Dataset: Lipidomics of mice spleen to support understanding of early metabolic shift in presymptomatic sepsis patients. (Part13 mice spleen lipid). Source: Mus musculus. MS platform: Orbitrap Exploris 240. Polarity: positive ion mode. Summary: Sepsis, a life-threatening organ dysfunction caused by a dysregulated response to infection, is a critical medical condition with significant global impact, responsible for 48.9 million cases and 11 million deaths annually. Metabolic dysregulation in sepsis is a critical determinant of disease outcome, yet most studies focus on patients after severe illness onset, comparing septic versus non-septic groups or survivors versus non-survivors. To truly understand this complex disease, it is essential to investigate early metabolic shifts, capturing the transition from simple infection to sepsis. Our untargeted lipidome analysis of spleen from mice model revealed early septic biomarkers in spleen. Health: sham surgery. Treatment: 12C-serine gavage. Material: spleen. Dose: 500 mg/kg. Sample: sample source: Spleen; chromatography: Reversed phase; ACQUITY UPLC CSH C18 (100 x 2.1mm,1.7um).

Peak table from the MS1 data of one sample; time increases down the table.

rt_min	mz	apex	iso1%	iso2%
7.58	831.570	1.1e6	-	-
7.58	910.218	8.2e5	75	-
7.58	1060.235	6.1e5	-	-
7.60	700.573	1.8e6	58	-
7.60	835.528	5.0e5	-	-
7.61	862.287	1.5e6	-	-
7.61	831.658	7.6e5	-	-
7.61	720.553	7.4e5	41	108
7.61	564.075	3.8e5	-	-
7.62	848.541	5.0e5	-	-
7.62	563.075	3.9e5	-	-
7.62	672.239	3.9e5	-	-
7.63	802.247	2.3e6	80	-
7.63	796.525	1.8e6	51	24
7.63	986.219	1.1e6	97	87
7.63	842.522	1.1e6	56	-
7.63	792.246	7.8e5	-	-
7.63	816.622	6.1e5	70	-
7.63	777.542	4.8e5	92	-
7.63	728.229	4.5e5	-	-
7.63	528.410	3.8e5	-	-
7.64	202.078	4.3e6	12	-
7.64	838.559	3.4e6	54	21
7.64	790.249	1.4e6	114	-
7.64	791.249	1.1e6	78	-
7.64	203.086	1.0e6	-	-
7.64	579.105	9.0e5	44	29
7.64	778.138	5.0e5	-	-
7.64	910.510	4.5e5	56	-
7.65	758.222	1.9e6	-	-
7.65	832.295	1.8e6	71	70
7.65	759.223	1.6e6	-	-
7.65	686.182	1.5e6	56	45
7.65	725.165	1.2e6	59	83
7.65	711.204	1.2e6	73	67
7.65	785.185	1.1e6	40	23
7.65	823.275	5.7e5	33	-
7.65	553.502	4.1e5	-	-
7.65	832.660	4.1e5	-	-
7.66	799.161	5.5e6	50	26
7.66	863.287	1.3e6	79	39
7.66	398.762	6.2e5	-	-
7.66	770.062	4.1e5	-	-
7.67	809.262	1.5e6	43	-
7.67	793.248	4.7e5	-	-
7.68	784.186	2.2e6	-	-
7.68	552.499	9.7e5	-	-
7.69	822.278	1.4e6	-	-
7.69	984.236	5.5e5	81	-
7.72	667.177	1.1e6	63	-
7.73	690.507	7.9e5	50	-
7.74	1003.266	4.1e5	-	-
7.77	1002.267	6.5e5	-	-
7.77	906.314	4.2e5	-	-
7.78	689.217	8.8e5	-	-
7.78	1000.269	6.9e5	-	-
7.78	1075.288	5.1e5	89	63
7.80	722.163	7.1e5	-	-
7.80	717.591	5.7e5	-	-
7.80	907.315	3.8e5	-	-
7.81	283.175	5.6e5	-	-
7.81	432.280	4.4e5	-	-
7.81	327.202	4.0e5	-	-
7.81	484.384	3.9e5	-	-
7.82	688.218	2.1e6	-	-
7.82	701.315	9.1e5	-	-
7.82	714.251	9.1e5	67	68
7.82	727.245	4.7e5	-	-
7.82	447.117	4.2e5	34	-
7.83	721.163	1.0e6	-	-
7.83	702.313	6.7e5	-	-
7.83	723.163	5.6e5	57	-
7.83	690.216	4.8e5	36	-
7.85	788.543	4.7e6	47	-
7.85	687.220	2.8e6	-	-
7.85	593.158	2.5e6	55	32
7.85	742.283	1.7e6	73	-
7.85	968.258	1.1e6	90	-
7.85	971.260	5.7e5	53	-
7.85	956.246	4.3e5	57	-
7.85	955.246	4.0e5	-	-
7.86	880.261	5.5e6	78	63
7.86	908.293	4.0e6	77	64
7.86	894.277	2.5e6	76	59
7.86	912.198	1.8e6	86	79
7.86	873.159	1.4e6	77	73
7.86	857.185	1.1e6	84	81
7.86	700.170	7.8e5	-	-
7.86	817.192	7.5e5	71	74
7.86	820.586	5.1e5	43	-
7.86	373.098	4.4e5	-	-
7.86	933.128	4.1e5	64	76
7.86	810.526	3.9e5	-	-
7.88	806.568	1.6e6	55	-
7.88	940.228	1.2e6	95	89
7.88	970.257	9.5e5	-	-
7.88	816.551	5.6e5	53	-
7.88	954.243	5.0e5	-	-
7.89	762.504	1.1e6	-	-
7.94	389.397	4.5e5	-	-
7.98	938.286	2.6e6	-	-
7.98	958.297	2.5e6	-	-
7.98	1167.135	1.7e6	-	-
7.98	1165.136	1.7e6	-	-
7.98	941.284	1.3e6	-	-
8.00	361.025	1.7e6	-	-
8.01	1221.203	2.6e6	82	66
8.01	761.201	2.0e6	-	-
8.01	880.282	1.6e6	-	-
8.02	203.081	4.2e6	-	-
8.02	909.246	2.6e6	-	-
8.02	281.051	1.8e6	-	-
8.02	227.451	1.4e6	-	-
8.03	654.125	3.8e6	-	-
8.03	308.026	2.9e6	-	-
8.03	933.217	2.6e6	-	-
8.03	819.211	1.9e6	-	-
8.03	231.063	1.8e6	-	-
8.03	519.139	1.5e6	-	-
8.04	285.010	5.5e6	-	-
8.04	225.043	5.2e6	-	-
8.04	792.591	3.8e6	54	-
8.04	445.120	3.7e6	-	-
8.04	231.071	3.7e6	-	-
8.04	372.102	3.5e6	-	-
8.04	231.321	2.5e6	-	-
8.04	939.287	2.4e6	-	-
8.04	976.279	2.0e6	94	-
8.04	248.059	1.7e6	-	-
8.04	911.247	1.6e6	-	-
8.04	231.814	1.1e6	-	-
8.05	653.125	5.5e6	-	-
8.05	940.285	2.5e6	-	-
8.05	231.571	2.4e6	-	-
8.05	950.283	2.1e6	-	-
8.05	446.121	1.8e6	-	-
8.05	231.820	1.8e6	-	-
8.05	269.978	1.7e6	-	-
8.05	283.030	1.5e6	-	-
8.06	203.086	5.9e6	-	-
8.06	854.249	5.9e6	-	-
8.06	970.321	5.2e6	46	-
8.06	951.282	5.1e6	-	-
8.06	932.218	3.2e6	-	-
8.06	223.064	2.6e6	-	-
8.06	975.282	2.0e6	-	-
8.06	341.018	2.0e6	-	-
8.06	227.022	1.8e6	-	-
8.07	655.122	2.8e6	-	-
8.07	415.037	1.7e6	-	-
8.08	833.225	4.7e6	80	-
8.08	836.223	2.4e6	-	-
8.08	907.314	2.0e6	-	-
8.08	906.313	2.0e6	-	-
8.08	834.600	1.4e6	-	-
8.09	910.221	2.1e6	-	-
8.09	879.284	2.0e6	-	-
8.09	912.215	1.9e6	-	-
8.09	892.295	1.2e6	-	-
8.12	835.224	3.3e6	-	-
8.13	878.284	2.6e6	-	-
8.13	837.217	9.4e5	-	-
8.13	656.123	7.4e5	-	-
8.14	914.290	1.1e6	-	-
8.14	796.583	1.0e6	-	-
8.14	373.099	5.2e5	-	-
8.15	775.595	1.5e6	-	-
8.15	744.260	1.2e6	-	-
8.15	782.569	9.4e5	-	-
8.16	752.607	4.7e6	-	-
8.16	877.158	2.5e6	-	-
8.16	702.211	2.2e6	46	-
8.16	692.559	1.8e6	33	-
8.16	879.243	1.4e6	-	-
8.16	922.308	7.2e5	79	-
8.16	788.519	6.7e5	-	-
8.17	554.176	8.9e5	-	-
8.18	747.151	1.6e6	-	-
8.18	878.241	1.2e6	-	-
8.18	727.143	6.8e5	-	-
8.19	745.153	3.0e6	-	-
8.19	866.245	1.0e6	86	80
8.19	728.143	5.5e5	-	-
8.20	876.159	3.7e6	-	-
8.20	628.194	1.3e6	-	-
8.20	878.157	1.1e6	-	-
8.21	716.523	5.5e6	46	13
8.21	919.155	4.9e5	-	-
8.21	670.242	4.3e5	-	-
8.23	629.196	8.7e5	-	-
8.24	746.570	3.2e6	57	-
8.24	758.222	4.9e5	-	-
8.24	763.200	4.7e5	-	-
8.25	1164.137	3.8e6	110	-
8.25	1220.199	2.1e6	111	-
8.25	463.131	5.0e5	-	-
8.25	1207.183	4.0e5	101	91
8.26	806.568	8.3e5	-	-
8.26	705.213	4.3e5	-	-
8.26	1015.248	4.1e5	-	-
8.26	723.275	3.8e5	-	-
8.27	1108.168	1.2e6	58	-
8.27	1160.232	8.7e5	-	-
8.27	792.551	8.3e5	63	-
8.27	1192.167	8.2e5	116	-
8.27	821.616	5.6e5	-	-
8.27	941.285	5.0e5	-	-
8.27	722.274	4.3e5	-	-
8.28	818.279	3.2e6	-	-
8.28	1104.170	2.9e6	-	-
8.28	770.509	1.4e6	53	-
8.29	986.219	1.3e6	81	86
8.29	781.187	1.2e6	73	53
8.29	1133.202	5.4e5	83	-
8.29	786.476	5.3e5	50	35
8.29	1043.278	4.3e5	-	-
8.29	790.247	4.0e5	67	50
8.30	804.264	5.5e6	72	67
8.30	1105.171	3.5e6	89	59
8.30	798.162	1.1e6	81	41
8.30	833.296	6.2e5	-	-
8.31	819.280	2.2e6	-	-
8.31	797.162	1.3e6	-	-
8.31	1161.234	9.2e5	90	72
8.31	669.155	5.3e5	-	-
8.31	854.461	3.9e5	37	-
8.32	807.263	1.6e6	49	-
8.32	1132.202	5.9e5	-	-
8.32	822.277	4.2e5	-	-
8.32	792.492	3.8e5	-	-
8.33	910.218	5.8e6	87	76
8.33	832.295	8.1e5	-	-
8.33	834.293	4.7e5	61	-
8.33	1044.279	3.9e5	62	-
8.34	966.284	8.4e5	97	-
8.34	985.236	6.4e5	-	-
8.34	984.235	6.2e5	-	-
8.36	940.229	7.9e5	-	-
8.36	728.266	4.3e5	67	50
8.36	925.174	4.1e5	78	-
8.36	924.176	3.9e5	-	-
8.37	1042.280	4.2e5	-	-
8.38	968.258	1.3e6	95	82
8.38	860.616	6.2e5	59	-
8.39	941.230	6.8e5	90	52
8.40	971.260	6.0e5	44	23
8.42	836.197	1.4e6	85	73
8.44	864.230	8.8e5	85	82
8.46	814.560	2.2e6	51	-
8.46	792.553	8.6e5	48	15
8.46	838.559	6.4e5	-	-
8.48	742.538	3.1e6	46	13
8.48	796.585	2.5e6	54	17
8.49	702.212	1.0e6	64	-
8.50	718.575	2.6e6	45	11
8.51	774.543	4.3e6	48	14
8.53	746.259	5.0e5	-	-
8.54	1044.204	9.9e5	103	97
8.56	1062.217	5.4e5	96	-
8.61	822.600	4.9e5	56	23
8.62	852.251	2.9e6	-	-
8.62	782.569	1.4e6	46	-
8.62	732.553	4.7e5	45	-
8.62	736.542	4.1e5	-	-
8.66	998.200	2.2e6	59	32
8.66	961.100	3.8e5	-	-
8.67	728.266	5.9e5	66	49
8.69	982.185	5.6e6	93	81
8.69	938.248	8.6e5	90	-
8.69	790.572	5.2e5	60	-
8.70	1010.216	4.0e6	95	85
8.70	996.200	2.5e6	88	-
8.70	975.083	1.1e6	88	100
8.71	700.235	5.8e6	65	42
8.71	911.219	2.8e6	82	50
8.71	875.182	2.1e6	83	76
8.71	750.543	1.8e6	50	17
8.71	1074.287	1.7e6	96	92
8.71	889.233	4.8e5	84	85
8.72	910.218	3.0e6	-	-
8.73	852.233	1.8e6	85	67
8.74	880.261	1.1e6	75	64
8.76	940.247	6.7e5	58	-
8.76	908.294	5.2e5	75	57
8.76	834.220	4.5e5	75	-
8.80	711.566	5.5e5	39	-
8.82	772.585	1.6e6	50	16
8.83	760.201	1.4e6	77	57
8.83	743.173	3.7e5	62	52
8.84	763.201	4.1e5	49	-
8.85	766.537	8.6e5	48	-
8.86	1148.306	8.7e5	95	100
8.86	816.588	8.5e5	53	-
8.86	932.623	3.7e5	53	-
8.87	742.538	8.9e5	47	18
8.91	1240.155	3.7e5	-	-
8.93	942.228	3.7e5	38	21
8.94	1132.201	3.7e6	109	107
8.94	777.563	4.9e5	24	-
8.94	632.525	4.3e5	47	-
8.94	1131.185	3.9e5	-	-
8.94	968.256	3.9e5	73	60
8.95	1160.233	5.8e6	109	106
8.95	886.632	1.8e6	56	20
8.95	1147.218	1.8e6	94	63
8.95	1146.217	1.5e6	-	-
8.95	1125.100	5.6e5	105	96
8.95	912.205	5.5e5	86	-
8.95	637.481	4.6e5	40	-
8.95	1087.143	3.8e5	88	106
8.96	746.509	1.9e6	-	-
8.96	768.493	4.8e5	-	-
8.96	653.454	4.4e5	52	-
8.97	762.476	6.5e5	50	-
8.99	830.462	4.3e5	50	-
9.01	747.512	9.3e5	-	-
9.01	727.537	7.1e5	19	-
9.01	798.602	4.3e5	-	-
9.02	746.597	9.8e5	-	-
9.02	1087.250	7.4e5	97	62
9.02	832.584	5.5e5	56	-
9.03	887.344	6.1e5	-	-
9.05	1077.290	6.2e5	-	-
9.05	955.153	5.8e5	-	-
9.06	954.281	5.0e6	91	77
9.06	715.251	3.5e6	72	33
9.06	982.312	3.5e6	96	80
9.06	968.296	2.1e6	87	79
9.06	1072.235	1.7e6	89	80
9.06	931.196	1.1e6	91	74
9.06	947.179	1.1e6	77	80
9.06	886.342	8.6e5	-	-
9.06	753.585	4.4e5	36	-
9.06	888.341	4.1e5	67	38
9.06	536.201	4.1e5	-	-
9.07	714.250	4.6e6	-	-
9.07	910.221	2.7e6	82	58
9.07	909.226	1.9e6	-	-
9.07	801.162	1.6e6	75	67
9.07	856.584	6.8e5	55	-
9.07	1086.251	5.9e5	-	-
9.08	1100.267	1.4e6	103	107
9.08	908.239	1.1e6	-	-
9.08	1075.295	8.9e5	99	-
9.08	1074.297	7.8e5	-	-
9.08	954.154	7.3e5	-	-
9.08	967.274	4.5e5	-	-
9.08	1078.289	4.2e5	43	-
9.08	766.573	4.2e5	-	-
9.09	931.255	1.1e6	27	34
9.09	224.128	1.0e6	-	-
9.09	956.153	6.6e5	-	-
9.11	792.554	5.4e5	-	-
9.11	938.245	5.2e5	-	-
9.11	953.260	3.8e5	-	-
9.12	754.540	1.3e6	54	-
9.12	890.529	7.3e5	-	-
9.12	1050.203	6.6e5	-	-
9.12	734.434	5.1e5	-	-
9.14	1121.331	3.7e5	-	-
9.15	202.078	3.3e6	14	-
9.15	860.615	1.0e6	51	22
9.15	735.503	9.8e5	-	-
9.15	704.211	6.1e5	-	-
9.16	772.525	6.0e6	45	17
9.16	818.523	1.4e6	48	-
9.16	768.553	8.7e5	65	-
9.16	1484.102	7.6e5	104	56
9.16	1112.339	6.6e5	95	-
9.16	1146.834	5.7e5	93	-
9.16	1123.832	4.5e5	-	-
9.16	761.534	4.0e5	-	-
9.17	836.614	3.7e6	-	-
9.17	1468.132	3.5e6	96	43
9.17	824.542	1.0e6	66	-
9.17	703.214	8.2e5	-	-
9.17	807.660	7.9e5	66	-
9.17	386.762	6.5e5	62	-
9.17	654.210	6.5e5	57	-
9.17	203.086	6.3e5	-	-
9.17	918.523	5.8e5	-	-
9.17	886.512	5.4e5	55	-
9.17	893.539	4.8e5	41	-
9.17	1490.117	4.5e5	89	-
9.17	1120.322	4.4e5	131	-
9.18	745.558	1.1e6	98	-
9.18	757.052	9.7e5	-	-
9.18	787.539	4.1e5	-	-
9.18	793.623	3.9e5	-	-
9.18	891.538	3.8e5	-	-
9.18	788.539	3.8e5	-	-
9.19	754.046	9.6e5	-	-
9.19	841.527	5.0e5	-	-
9.19	1146.329	4.8e5	111	-
9.19	814.512	4.3e5	-	-
9.20	820.621	2.2e6	66	17
9.20	837.618	1.7e6	30	13
9.20	892.535	4.2e5	-	-
9.21	840.575	4.3e6	49	13
9.21	792.587	4.4e5	-	-
